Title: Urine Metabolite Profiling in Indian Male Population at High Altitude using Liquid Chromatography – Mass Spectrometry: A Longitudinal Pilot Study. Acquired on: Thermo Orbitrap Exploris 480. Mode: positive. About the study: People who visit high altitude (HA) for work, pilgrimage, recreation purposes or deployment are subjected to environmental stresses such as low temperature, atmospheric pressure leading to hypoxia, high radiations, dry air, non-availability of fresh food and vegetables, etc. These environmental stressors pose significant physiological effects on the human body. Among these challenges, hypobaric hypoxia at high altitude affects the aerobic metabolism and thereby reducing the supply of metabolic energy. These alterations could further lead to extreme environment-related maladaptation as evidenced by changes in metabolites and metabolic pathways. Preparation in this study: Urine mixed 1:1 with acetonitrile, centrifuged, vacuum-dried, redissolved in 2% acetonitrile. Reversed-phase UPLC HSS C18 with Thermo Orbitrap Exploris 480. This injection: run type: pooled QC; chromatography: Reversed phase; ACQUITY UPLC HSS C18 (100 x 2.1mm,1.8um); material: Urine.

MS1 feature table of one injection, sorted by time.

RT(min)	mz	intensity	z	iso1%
3.67	287.088	3.0e6	-	-
3.67	512.199	3.0e6	1	30
3.67	125.107	2.5e6	-	-
3.68	112.051	1.1e7	-	-
3.68	249.054	6.8e6	1	10
3.68	517.124	3.9e6	1	18
3.68	802.220	3.4e6	-	-
3.68	311.124	3.0e6	1	19
3.70	218.139	1.4e7	1	11
3.70	200.128	1.1e7	1	11
3.70	531.183	9.3e6	1	22
3.70	331.096	7.1e6	-	-
3.70	628.609	4.2e6	3	92
3.70	109.028	3.5e6	-	-
3.70	170.118	3.3e6	-	-
3.70	562.116	2.7e6	-	-
3.71	247.129	1.1e7	-	-
3.71	145.086	9.8e6	1	7
3.71	209.092	7.9e6	1	12
3.71	238.071	7.5e6	1	12
3.71	277.080	3.5e6	-	-
3.71	256.118	3.4e6	-	-
3.71	546.585	3.1e6	3	86
3.71	127.075	2.9e6	-	-
3.71	237.087	2.6e6	-	-
3.73	438.188	5.6e6	1	21
3.73	153.066	4.4e6	-	-
3.73	161.092	3.6e6	-	-
3.73	178.090	2.9e6	-	-
3.73	253.119	2.8e6	-	-
3.75	137.046	1.7e7	1	6
3.75	118.086	6.9e6	-	-
3.75	470.177	5.4e6	1	23
3.75	334.186	2.9e6	-	-
3.76	216.087	9.6e6	1	7
3.76	198.076	8.7e6	1	11
3.76	180.066	5.0e6	-	-
3.76	170.081	2.7e6	-	-
3.78	184.061	1.5e7	1	9
3.78	295.086	1.3e7	-	-
3.78	564.187	3.9e6	-	-
3.78	207.051	3.5e6	-	-
3.78	567.763	2.9e6	-	-
3.78	265.074	2.9e6	-	-
3.78	580.263	2.7e6	-	-
3.78	226.370	2.6e6	-	-
3.78	646.214	2.6e6	-	-
3.78	661.171	2.5e6	-	-
3.79	202.108	7.4e6	1	14
3.79	693.230	4.8e6	-	-
3.79	242.100	4.7e6	-	-
3.79	184.097	3.5e6	-	-
3.79	542.249	3.3e6	-	-
3.79	139.123	2.9e6	-	-
3.81	263.103	6.6e6	1	16
3.81	173.081	5.5e6	1	12
3.81	129.066	5.2e6	-	-
3.81	233.152	4.0e6	-	-
3.81	152.107	3.6e6	-	-
3.81	394.172	3.3e6	-	-
3.81	183.113	2.5e6	-	-
3.83	130.050	1.4e7	-	-
3.83	184.061	1.3e7	1	9
3.83	303.095	9.1e6	1	15
3.83	264.087	7.6e6	1	18
3.83	561.219	3.5e6	1	23
3.83	107.049	3.3e6	-	-
3.83	319.069	2.7e6	-	-
3.84	223.108	1.0e7	-	-
3.84	196.097	4.5e6	-	-
3.84	610.283	2.5e6	1	36
3.84	460.098	2.4e6	-	-
3.86	110.060	1.8e7	1	6
3.86	121.028	1.4e7	-	-
3.86	196.060	9.9e6	-	-
3.86	558.252	6.4e6	2	49
3.86	696.318	4.0e6	3	146
3.86	189.102	3.6e6	-	-
3.86	268.104	3.6e6	-	-
3.86	301.103	3.5e6	-	-
3.86	195.123	2.9e6	-	-
3.86	256.118	2.7e6	-	-
3.88	197.067	7.6e6	-	-
3.88	361.172	4.9e6	1	21
3.88	155.082	4.2e6	-	-
3.88	183.077	3.2e6	-	-
3.88	507.267	2.3e6	-	-
3.89	182.081	8.6e6	-	-
3.89	231.084	6.7e6	-	-
3.89	423.187	6.4e6	1	22
3.89	209.102	5.5e6	-	-
3.89	389.202	5.0e6	-	-
3.89	440.214	4.3e6	1	20
3.89	496.167	3.8e6	1	23
3.89	254.160	3.4e6	-	-
3.89	311.160	2.5e6	-	-
3.89	231.171	2.4e6	-	-
3.91	549.247	1.4e7	2	54
3.91	312.102	7.2e6	-	-
3.91	218.043	5.8e6	-	-
3.91	328.223	4.7e6	1	18
3.91	197.129	3.6e6	-	-
3.91	260.059	3.5e6	-	-
3.91	254.114	3.3e6	-	-
3.91	234.080	2.4e6	-	-
3.92	357.105	1.3e7	1	10
3.92	288.144	1.3e7	1	14
3.92	390.140	2.6e6	-	-
3.92	718.283	2.5e6	2	63
3.94	553.167	7.5e6	-	-
3.94	180.066	5.0e6	-	-
3.94	241.119	3.6e6	-	-
3.94	318.166	3.4e6	-	-
3.94	432.171	3.3e6	-	-
3.94	200.092	2.5e6	-	-
3.94	108.044	2.4e6	-	-
3.94	789.344	2.4e6	2	69
3.94	427.164	2.3e6	-	-
3.96	358.114	2.2e7	1	16
3.96	380.096	1.4e7	1	22
3.96	207.051	6.3e6	-	-
3.96	238.108	6.2e6	-	-
3.96	471.173	5.6e6	-	-
3.96	715.219	4.3e6	1	33
3.96	278.106	3.8e6	-	-
3.96	396.070	3.5e6	-	-
3.96	143.053	3.3e6	-	-
3.96	314.160	3.0e6	-	-
3.96	732.246	2.9e6	-	-
3.96	636.240	2.5e6	1	47
3.96	737.202	2.4e6	-	-
3.97	750.672	7.5e6	3	154
3.97	281.107	3.9e6	-	-
3.97	736.833	3.0e6	-	-
3.99	316.223	1.8e7	1	17
3.99	223.100	1.3e7	-	-
3.99	223.144	1.2e7	1	10
3.99	201.124	6.2e6	-	-
3.99	332.171	4.9e6	1	14
3.99	754.592	4.2e6	2	57
3.99	754.342	3.7e6	2	121
3.99	535.196	3.1e6	-	-
3.99	205.089	2.8e6	-	-
3.99	232.118	2.4e6	-	-
4.01	287.160	7.6e6	-	-
4.01	263.139	7.2e6	1	14
4.01	447.217	5.5e6	-	-
4.01	309.142	4.2e6	-	-
4.01	533.282	4.1e6	-	-
4.01	224.103	3.9e6	-	-
4.01	464.243	3.4e6	-	-
4.01	376.197	2.8e6	-	-
4.02	238.094	1.3e7	-	-
4.02	297.181	1.1e7	1	18
4.02	621.250	9.1e6	1	24
4.02	225.135	8.5e6	-	-
4.02	101.060	4.4e6	-	-
4.02	397.111	4.0e6	-	-
4.02	821.292	3.6e6	2	81
4.02	261.091	2.6e6	-	-
4.02	384.166	2.5e6	-	-
4.04	456.725	7.4e6	2	44
4.04	551.209	6.2e6	1	52
4.04	310.092	5.7e6	1	10
4.04	376.172	4.7e6	-	-
4.04	1106.479	4.7e6	2	102
4.04	281.186	4.4e6	-	-
4.04	643.092	4.0e6	-	-
4.04	230.102	4.0e6	-	-
4.04	482.170	3.1e6	-	-
4.04	688.983	2.5e6	3	109
4.05	229.118	8.7e6	1	10
4.05	1141.998	7.2e6	2	89
4.05	253.130	6.8e6	-	-
4.05	324.119	3.7e6	-	-
4.05	432.162	3.5e6	-	-
4.05	162.055	3.3e6	-	-
4.05	643.292	3.2e6	-	-
4.05	304.165	3.0e6	-	-
4.05	343.043	2.4e6	-	-
4.07	327.069	1.7e7	1	16
4.07	382.136	1.4e7	1	13
4.07	213.098	1.2e7	-	-
4.07	271.075	8.3e6	-	-
4.07	185.103	7.8e6	-	-
4.07	437.156	5.1e6	1	21
4.07	351.032	3.5e6	-	-
4.07	167.056	3.0e6	-	-
4.07	350.145	2.7e6	-	-
4.07	223.108	2.4e6	-	-
4.09	412.165	6.4e6	1	14
4.09	285.127	6.0e6	-	-
4.09	438.198	3.2e6	1	30
4.10	334.186	1.7e7	1	17
4.10	180.088	1.4e7	-	-
4.10	183.065	1.1e7	-	-
4.10	359.098	6.4e6	1	14
4.10	637.224	6.2e6	-	-
4.10	307.165	6.2e6	-	-
4.10	177.999	5.8e6	-	-
